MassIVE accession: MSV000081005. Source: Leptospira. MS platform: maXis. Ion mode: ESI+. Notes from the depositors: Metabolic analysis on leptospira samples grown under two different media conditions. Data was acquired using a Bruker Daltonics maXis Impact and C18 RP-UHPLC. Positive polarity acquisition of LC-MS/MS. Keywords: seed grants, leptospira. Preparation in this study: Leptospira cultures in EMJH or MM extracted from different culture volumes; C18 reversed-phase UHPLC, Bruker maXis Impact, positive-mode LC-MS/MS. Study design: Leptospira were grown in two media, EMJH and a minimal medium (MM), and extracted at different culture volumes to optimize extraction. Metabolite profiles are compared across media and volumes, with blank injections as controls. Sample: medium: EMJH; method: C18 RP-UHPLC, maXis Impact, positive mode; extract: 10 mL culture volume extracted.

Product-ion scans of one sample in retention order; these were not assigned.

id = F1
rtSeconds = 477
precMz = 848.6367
m/z        Height
=====================
848.6455   313
330.2802   274
329.2765   999
309.3064   839
258.2534   175
257.2494   793
177.1280   195
161.1470   215
133.0980   389
89.0674    192

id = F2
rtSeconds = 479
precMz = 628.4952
m/z        Height
=====================
628.4900   65
330.2822   133
329.2781   566
327.2325   58
309.3066   103
258.2535   228
257.2502   999
175.1640   131
161.1475   122
133.0992   63

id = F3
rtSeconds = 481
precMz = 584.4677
m/z        Height
=====================
330.2805   104
329.2773   416
309.3094   59
258.2539   264
257.2503   999
187.1666   97
175.1637   186
161.1480   134
147.1307   54
133.0993   103

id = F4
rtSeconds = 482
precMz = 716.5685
m/z        Height
=====================
577.5681   245
576.5578   491
575.5545   999
330.2810   119
329.2782   472
309.3075   127
258.2540   130
257.2500   571
184.0903   139
161.1475   185

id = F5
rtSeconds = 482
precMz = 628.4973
m/z        Height
=====================
628.4928   112
330.2812   165
329.2780   655
327.2312   49
258.2537   236
257.2502   999
229.2164   120
161.1475   300
133.0996   47
111.1268   55

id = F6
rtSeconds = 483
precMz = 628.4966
m/z        Height
=====================
628.4941   91
330.2813   158
329.2781   587
258.2542   248
257.2506   999
229.2159   91
162.1513   41
161.1477   315
133.1117   45
111.1274   53

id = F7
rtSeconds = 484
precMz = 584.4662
m/z        Height
=====================
584.4644   50
330.2812   122
329.2779   472
258.2540   247
257.2505   999
229.2170   116
162.1510   41
161.1477   320
133.1135   52
111.1273   77

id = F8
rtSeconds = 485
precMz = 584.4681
m/z        Height
=====================
330.2817   124
329.2780   450
283.2016   35
258.2536   227
257.2505   999
229.2175   79
162.1519   44
161.1479   319
133.1124   45
97.1100    40

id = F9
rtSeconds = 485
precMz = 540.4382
m/z        Height
=====================
330.2817   90
329.2782   368
258.2546   231
257.2504   999
229.2167   81
162.1513   47
161.1479   313
133.1133   56
111.1270   44
97.1098    48

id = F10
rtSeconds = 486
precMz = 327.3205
m/z        Height
=====================
179.1612   379
169.1384   403
165.1431   502
155.1212   808
151.1255   776
141.1051   999
137.1094   739
109.1108   507
95.0942    476
81.0771    401

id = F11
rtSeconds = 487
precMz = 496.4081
m/z        Height
=====================
329.2788   153
258.2545   235
257.2510   999
229.2168   90
161.1482   331
133.1143   67
123.1288   51
111.1270   101
105.0795   65
97.1100    53

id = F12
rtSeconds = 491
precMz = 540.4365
m/z        Height
=====================
330.2810   128
329.2775   509
258.2525   200
257.2504   999
230.2199   104
229.2162   423
161.1473   233
133.1136   68
119.0961   67
111.1269   169

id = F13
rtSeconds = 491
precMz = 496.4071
m/z        Height
=====================
329.2787   194
258.2560   227
257.2502   999
230.2205   110
229.2166   420
163.1624   76
161.1471   245
133.1125   86
111.1269   165
105.0797   95

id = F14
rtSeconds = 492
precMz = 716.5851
m/z        Height
=====================
578.5723   60
577.5670   216
576.5583   443
575.5544   999
339.3216   33
265.2767   64
237.2428   49
184.0904   140
135.1289   34
133.0988   38

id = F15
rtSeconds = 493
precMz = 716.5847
m/z        Height
=====================
578.5747   61
577.5678   201
576.5588   436
575.5557   999
280.2901   46
265.2783   66
237.2437   45
184.0909   174
135.1299   43
95.0942    43

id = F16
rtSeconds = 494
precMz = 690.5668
m/z        Height
=====================
551.5441   94
550.5416   472
549.5381   999
309.3088   42
282.3067   41
237.2432   59
184.0910   659
177.1294   40
133.0982   47
89.0668    40

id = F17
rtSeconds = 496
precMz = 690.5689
m/z        Height
=====================
551.5447   90
550.5429   400
549.5383   999
309.3082   58
307.2913   59
239.2589   51
184.0911   610
133.0980   65
109.1105   45
89.0679    59

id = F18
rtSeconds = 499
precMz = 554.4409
m/z        Height
=====================
551.6803   235
437.2748   254
309.3058   280
308.2938   353
307.2913   999
283.2923   204
245.2502   169
242.3053   258
133.0982   463
89.0684    457

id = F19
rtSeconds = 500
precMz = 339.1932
m/z        Height
=====================
191.0190   328
189.0223   999
185.0277   297
177.0018   293
175.0065   699
169.0297   370
155.0130   298
143.0119   434
140.9977   387
131.0109   443

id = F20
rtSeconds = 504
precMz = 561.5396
m/z        Height
=====================
561.5396   999
543.5287   148
405.4120   109
391.3946   102
321.3104   84
309.3087   84
307.2921   140
293.2768   83
109.1114   96
95.0942    103

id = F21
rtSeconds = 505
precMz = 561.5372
m/z        Height
=====================
561.5385   999
543.5258   140
405.4093   106
391.3916   96
309.3084   103
307.2907   154
293.2758   87
123.1274   72
109.1106   91
95.0945    101

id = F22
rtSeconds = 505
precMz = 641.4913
m/z        Height
=====================
311.3138   39
310.3112   231
309.3076   999
177.1284   55
133.0977   103
89.0674    66

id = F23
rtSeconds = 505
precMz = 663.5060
m/z        Height
=====================
661.4820   47
661.3519   74
660.3525   174
311.3183   51
310.3116   244
309.3069   999
283.2914   45
177.1295   120
133.0978   261
89.0678    155

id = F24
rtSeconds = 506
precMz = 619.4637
m/z        Height
=====================
336.1910   34
310.3041   227
309.3001   999
177.1242   45
133.0956   112
99.0515    32
89.0655    94

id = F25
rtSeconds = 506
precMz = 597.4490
m/z        Height
=====================
310.3033   225
309.3001   999
265.2718   31
177.1242   48
133.0954   95
89.0654    56

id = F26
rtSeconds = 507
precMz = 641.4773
m/z        Height
=====================
638.3501   132
583.2883   80
582.2843   271
526.2188   102
394.1144   75
337.0488   71
310.3045   234
309.3002   999
133.0950   118
89.0660    83

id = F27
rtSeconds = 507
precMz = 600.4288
m/z        Height
=====================
311.3076   31
310.3037   233
309.3002   999
177.1250   33
155.0815   30
133.0949   106
99.0513    30
89.0659    63

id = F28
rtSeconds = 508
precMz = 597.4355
m/z        Height
=====================
311.3026   32
310.2977   215
309.2935   999
177.1207   47
133.0922   101
89.0639    84

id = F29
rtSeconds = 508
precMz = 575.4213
m/z        Height
=====================
310.2977   208
309.2942   999
265.2662   31
177.1218   42
133.0925   97
89.0635    62

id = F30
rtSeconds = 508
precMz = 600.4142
m/z        Height
=====================
310.2978   240
309.2942   999
177.1212   58
133.0925   116
89.0633    72

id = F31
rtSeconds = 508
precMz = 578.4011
m/z        Height
=====================
311.3002   36
310.2971   227
309.2939   999
265.2649   31
177.1212   52
133.0929   128
89.0639    84

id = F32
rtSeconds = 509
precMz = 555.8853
m/z        Height
=====================
311.2995   34
310.2969   231
309.2935   999
265.2655   42
177.1214   38
135.1232   37
133.0920   87
99.0489    35
89.0643    71

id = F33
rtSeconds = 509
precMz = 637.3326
m/z        Height
=====================
637.3337   373
583.2762   59
582.2711   329
581.2687   999
526.2070   87
525.2036   299
394.1091   58
393.1042   327
337.0397   240
147.1244   61

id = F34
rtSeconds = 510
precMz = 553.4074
m/z        Height
=====================
550.6531   39
310.2967   203
309.2936   999
265.2675   41
177.1203   38
155.0778   31
135.1232   38
133.0926   89
99.0490    35
89.0634    73

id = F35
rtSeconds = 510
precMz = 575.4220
m/z        Height
=====================
310.2971   188
309.2937   999
247.2535   39
177.1195   65
135.1229   37
133.0920   143
121.1064   40
89.0642    100

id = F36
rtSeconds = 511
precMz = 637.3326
m/z        Height
=====================
637.3328   339
582.2717   373
581.2685   999
526.2065   104
525.2036   357
469.1418   60
394.1079   73
393.1043   415
337.0393   333
147.1238   87

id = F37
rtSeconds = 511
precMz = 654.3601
m/z        Height
=====================
651.4348   59
638.3361   329
637.3330   791
583.2759   66
582.2706   341
581.2681   999
525.2037   233
393.1053   182
337.0400   99
309.2932   178

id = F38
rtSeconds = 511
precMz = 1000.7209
m/z        Height
=====================
1000.7202  161
983.6921   42
310.2970   208
309.2934   999
177.1209   50
155.0781   42
133.0920   101
89.0639    38

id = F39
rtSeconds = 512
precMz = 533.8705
m/z        Height
=====================
310.2968   194
309.2935   999
265.2639   34
247.2544   31
177.1222   43
135.1228   30
133.0922   118
95.0900    32
89.0638    77

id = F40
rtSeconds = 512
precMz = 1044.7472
m/z        Height
=====================
1044.7498  101
353.3218   31
310.2967   191
309.2936   999
177.1209   56
155.0778   37
133.0923   126
89.0636    40

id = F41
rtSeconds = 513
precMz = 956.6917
m/z        Height
=====================
956.6914   121
939.6634   41
310.2964   206
309.2931   999
177.1208   46
155.0775   40
133.0919   92
89.0636    44

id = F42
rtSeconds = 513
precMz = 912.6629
m/z        Height
=====================
912.6648   133
895.6358   54
310.2966   214
309.2931   999
177.1207   46
155.0773   40
133.0920   88
89.0633    38

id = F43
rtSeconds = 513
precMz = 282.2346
m/z        Height
=====================
282.2347   999
211.1448   137
210.1382   82
135.1057   63
134.1024   641

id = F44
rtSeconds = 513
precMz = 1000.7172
m/z        Height
=====================
1000.7188  87
353.3206   34
310.2963   184
309.2932   999
177.1208   81
133.0920   152
89.0635    54

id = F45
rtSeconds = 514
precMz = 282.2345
m/z        Height
=====================
282.2344   999
211.1446   129
210.1371   128
135.1060   65
134.1024   809

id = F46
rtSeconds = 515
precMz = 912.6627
m/z        Height
=====================
912.6625   89
895.6351   39
310.2963   197
309.2928   999
177.1203   49
155.0775   34
133.0919   102
89.0635    50

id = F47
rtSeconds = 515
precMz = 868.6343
m/z        Height
=====================
868.6348   78
851.6056   45
310.2963   202
309.2927   999
177.1203   33
155.0771   36
133.0920   76
89.0635    39

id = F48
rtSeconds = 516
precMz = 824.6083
m/z        Height
=====================
824.6086   51
807.5812   40
310.2972   210
309.2937   999
155.0778   30
133.0925   59
89.0635    36

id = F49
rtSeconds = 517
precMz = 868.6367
m/z        Height
=====================
868.6337   61
310.2967   210
309.2934   999
177.1200   70
133.0922   139
89.0638    57

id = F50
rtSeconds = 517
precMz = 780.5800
m/z        Height
=====================
780.5804   41
763.5521   38
310.2971   215
309.2933   999
184.0819   90
155.0780   30
133.0919   65
89.0638    32

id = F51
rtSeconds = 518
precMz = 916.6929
m/z        Height
=====================
916.6930   109
353.3215   31
311.3009   37
310.2968   234
309.2931   999
177.1208   72
133.0920   141
89.0633    71

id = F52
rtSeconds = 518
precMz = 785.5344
m/z        Height
=====================
785.5339   591
783.6027   71
782.5979   112
723.5229   72
599.5272   70
310.2964   97
309.2928   238
185.0851   56
184.0818   999
146.9885   113

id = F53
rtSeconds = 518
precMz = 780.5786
m/z        Height
=====================
780.5831   89
723.5220   140
599.5274   103
577.5402   75
310.2970   198
309.2926   999
184.0821   271
146.9883   231
133.0921   85
89.0633    54

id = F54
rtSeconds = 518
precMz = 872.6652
m/z        Height
=====================
872.6676   100
310.2961   230
309.2929   999
177.1205   73
133.0919   121
89.0635    54

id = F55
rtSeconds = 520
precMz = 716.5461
m/z        Height
=====================
578.5421   48
577.5355   200
576.5272   464
575.5242   999
265.2627   48
237.2311   34
184.0807   120
95.0889    36

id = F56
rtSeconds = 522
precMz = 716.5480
m/z        Height
=====================
578.5419   54
577.5364   202
576.5276   442
575.5244   999
280.2754   34
265.2630   41
237.2322   32
184.0810   89
109.1053   32
95.0892    31

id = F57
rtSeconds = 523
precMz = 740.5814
m/z        Height
=====================
738.5338   47
602.5450   57
601.5428   134
575.5259   42
310.2953   231
309.2923   999
184.0815   69
164.0153   70
133.0913   77
89.0631    40

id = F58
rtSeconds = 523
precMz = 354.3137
m/z        Height
=====================
354.3164   163
313.3071   252
312.3027   999
281.2822   60
280.2759   380
186.1575   88
184.0838   72
154.1297   97
142.1656   171
109.1050   65

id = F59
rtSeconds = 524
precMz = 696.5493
m/z        Height
=====================
310.2946   219
309.2910   999
133.0914   75
89.0633    37

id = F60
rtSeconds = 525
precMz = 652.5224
m/z        Height
=====================
335.3072   42
310.2946   248
309.2912   999
291.2796   32
177.1191   31
133.0912   63
89.0631    36

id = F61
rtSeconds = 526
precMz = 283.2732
m/z        Height
=====================
163.1532   487
149.1380   716
135.1216   999
121.1051   692
109.1058   466
107.0893   983
97.1044    835
95.0900    793
93.0736    844
83.0882    676

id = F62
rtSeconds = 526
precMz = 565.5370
m/z        Height
=====================
309.2891   305
283.2732   129
266.2654   218
265.2621   999
247.2510   443
149.1378   178
139.1167   125
135.1216   228
121.1049   143
97.1043    129

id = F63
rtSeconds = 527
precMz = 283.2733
m/z        Height
=====================
135.1216   984
121.1053   795
107.0895   999
97.1040    463
97.0670    432
95.0887    976
93.0729    810
83.0882    724
81.0714    542
69.0726    534

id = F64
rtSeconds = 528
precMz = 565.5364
m/z        Height
=====================
310.2927   176
309.2896   999
266.2639   95
265.2615   463
247.2508   195
149.1376   102
135.1212   135
121.1048   91
109.1046   89
95.0888    92

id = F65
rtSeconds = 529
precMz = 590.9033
m/z        Height
=====================
336.3132   204
335.3069   918
309.2921   326
291.2803   999
273.2688   272
133.0911   527
121.1056   221
109.1054   338
95.0893    360
89.0632    365

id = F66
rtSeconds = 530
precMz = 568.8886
m/z        Height
=====================
566.3988   285
336.3113   249
335.3072   796
291.2800   999
273.2687   285
265.2635   265
133.0918   381
121.1059   318
109.1054   283
95.0895    388

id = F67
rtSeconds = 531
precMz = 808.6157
m/z        Height
=====================
808.6155   999
806.5977   97
750.5422   308
749.5396   603
626.5455   263
625.5431   564
603.5588   279
309.2927   137
184.0814   142
146.9885   905

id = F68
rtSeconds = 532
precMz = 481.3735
m/z        Height
=====================
481.3732   999
479.3562   517
409.3279   43
314.9947   34
311.3052   38

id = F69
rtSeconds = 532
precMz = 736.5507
m/z        Height
=====================
575.5253   42
393.3172   54
310.2960   230
309.2928   999
265.2650   57
184.0814   100
177.1206   39
164.0161   64
133.0919   90
89.0640    42

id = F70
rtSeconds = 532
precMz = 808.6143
m/z        Height
=====================
808.6158   999
750.5425   329
749.5397   602
626.5468   275
625.5419   582
604.5616   114
603.5611   293
309.2934   182
184.0812   207
146.9883   830

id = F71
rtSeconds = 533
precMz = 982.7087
m/z        Height
=====================
982.7097   117
980.7498   41
979.7471   62
337.3163   31
336.3126   245
335.3098   999
309.2931   39
291.2816   108
177.1205   33
133.0921   65

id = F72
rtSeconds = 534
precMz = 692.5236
m/z        Height
=====================
550.5158   86
549.5109   224
310.2963   232
309.2930   999
265.2650   35
133.0925   49

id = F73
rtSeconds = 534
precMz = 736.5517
m/z        Height
=====================
719.5261   128
597.5087   101
310.2958   223
309.2932   999
184.0819   268
177.1208   98
164.0164   136
133.0917   189
111.0488   97
89.0635    85

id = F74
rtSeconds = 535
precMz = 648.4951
m/z        Height
=====================
310.2962   225
309.2928   999
133.0918   35

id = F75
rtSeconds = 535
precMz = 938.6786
m/z        Height
=====================
938.6819   79
336.3124   217
335.3094   999
323.2725   30
309.2931   51
292.2839   31
291.2822   117
177.1205   44
133.0921   85
89.0631    42

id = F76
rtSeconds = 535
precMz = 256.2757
m/z        Height
=====================
256.2751   999
238.2582   92
98.0997    66
84.0849    300
83.0885    58
70.0692    112
69.0732    52

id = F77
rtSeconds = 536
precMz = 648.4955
m/z        Height
=====================
645.4814   50
310.2967   231
309.2929   999
265.2652   30
111.0492   32

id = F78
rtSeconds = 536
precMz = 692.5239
m/z        Height
=====================
675.4968   120
551.5210   86
550.5145   392
549.5109   999
310.2970   180
309.2933   663
283.1882   84
184.0818   109
177.1209   67
133.0920   167

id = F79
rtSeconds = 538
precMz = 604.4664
m/z        Height
=====================
602.4586   112
601.4537   226
587.4464   31
311.3022   31
310.2968   243
309.2933   999
265.2660   32
133.0923   36
111.0488   49

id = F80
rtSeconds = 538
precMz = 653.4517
m/z        Height
=====================
653.4523   999
337.3252   48
311.3071   46
310.2961   52
309.2937   179
283.2776   32
265.2660   24
184.0818   23
133.0915   39
89.0643    31

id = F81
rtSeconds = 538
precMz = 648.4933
m/z        Height
=====================
645.4754   59
631.4716   63
310.2970   221
309.2933   999
307.3156   49
265.2627   48
239.1610   70
133.0913   110
111.0492   118
89.0632    51

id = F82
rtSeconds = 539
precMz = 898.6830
m/z        Height
=====================
898.6826   103
336.3135   235
335.3098   999
292.2845   32
291.2825   132
273.2706   32
177.1216   47
133.0924   88
89.0635    44

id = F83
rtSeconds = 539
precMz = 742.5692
m/z        Height
=====================
604.5638   63
603.5561   209
602.5478   479
601.5448   999
311.3101   63
309.2934   135
265.2655   96
263.2496   56
184.0824   627
164.0161   83

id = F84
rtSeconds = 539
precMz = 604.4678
m/z        Height
=====================
602.4547   98
601.4454   164
587.4393   77
311.3059   72
310.2982   192
309.2929   999
195.1320   119
133.0922   161
111.0488   207
89.0628    76

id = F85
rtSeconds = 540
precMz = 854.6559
m/z        Height
=====================
854.6527   87
337.3170   33
336.3130   234
335.3098   999
309.2931   35
291.2819   142
273.2706   35
177.1209   40
133.0921   92
89.0635    42

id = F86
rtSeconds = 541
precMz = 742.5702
m/z        Height
=====================
604.5600   57
603.5571   215
602.5478   481
601.5442   999
311.3078   75
309.2932   108
265.2647   85
184.0822   552
164.0161   93
133.0929   51

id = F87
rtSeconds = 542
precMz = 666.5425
m/z        Height
=====================
328.2183   215
327.2162   999
321.3270   88
311.3084   97
310.2957   177
309.2917   716
221.1480   107
177.1207   384
133.0914   887
89.0635    375

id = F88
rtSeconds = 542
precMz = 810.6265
m/z        Height
=====================
810.6253   67
808.6122   74
337.3166   46
336.3123   273
335.3090   999
309.2929   65
291.2810   127
184.0815   167
146.9879   49
133.0919   108

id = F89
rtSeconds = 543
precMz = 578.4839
m/z        Height
=====================
323.3079   75
321.3306   75
309.2923   207
240.1634   128
239.1602   999
177.1221   183
151.1053   98
133.0919   773
109.1054   84
89.0638    258

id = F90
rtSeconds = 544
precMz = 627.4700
m/z        Height
=====================
627.4697   999
625.4950   24
625.4481   22
310.2946   16
309.2935   86
305.1721   32
283.1878   13
177.1213   14
133.0915   19
89.0618    15

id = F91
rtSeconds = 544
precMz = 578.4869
m/z        Height
=====================
309.2952   75
261.1435   83
240.1630   114
239.1604   999
195.1299   75
177.1210   121
151.1030   90
133.0920   541
95.0904    60
89.0634    305

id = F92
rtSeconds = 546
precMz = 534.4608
m/z        Height
=====================
321.3298   125
217.1164   216
196.1348   176
195.1317   999
177.1205   147
151.1045   116
133.0925   441
109.1073   100
95.0892    93
89.0641    270

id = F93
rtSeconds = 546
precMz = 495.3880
m/z        Height
=====================
495.3881   999
493.4077   44
493.2571   6
492.5796   11
413.3421   8
270.3301   7
174.0871   9
173.0867   79

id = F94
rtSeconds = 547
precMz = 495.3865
m/z        Height
=====================
495.3876   999
493.5687   18
493.4081   93
493.2992   8
413.3423   18
270.3320   14
242.2988   16
173.0886   107
95.0891    11

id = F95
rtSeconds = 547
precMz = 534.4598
m/z        Height
=====================
321.3338   535
217.1156   119
196.1362   90
195.1308   999
151.1057   102
135.1214   118
133.0923   435
123.1256   125
95.0897    106
89.0624    370

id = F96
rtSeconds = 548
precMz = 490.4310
m/z        Height
=====================
487.3756   311
417.2453   306
413.3395   272
321.3296   999
309.2964   205
242.2934   290
152.1062   272
151.1047   562
133.0915   442
89.0631    529

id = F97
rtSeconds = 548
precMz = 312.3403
m/z        Height
=====================
312.3404   999
310.3234   137
88.0807    135

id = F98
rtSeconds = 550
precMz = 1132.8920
m/z        Height
=====================
1132.8900  129
310.2956   195
309.2932   999

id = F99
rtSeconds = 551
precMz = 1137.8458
m/z        Height
=====================
1137.8472  999
1134.9005  74
1133.8928  108
311.3002   59
310.2965   410
309.2931   919

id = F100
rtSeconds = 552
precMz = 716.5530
m/z        Height
=====================
578.5460   61
577.5394   206
576.5313   459
575.5278   999
265.2649   43
237.2325   43
184.0820   230
121.1058   37
109.1062   37
95.0896    53
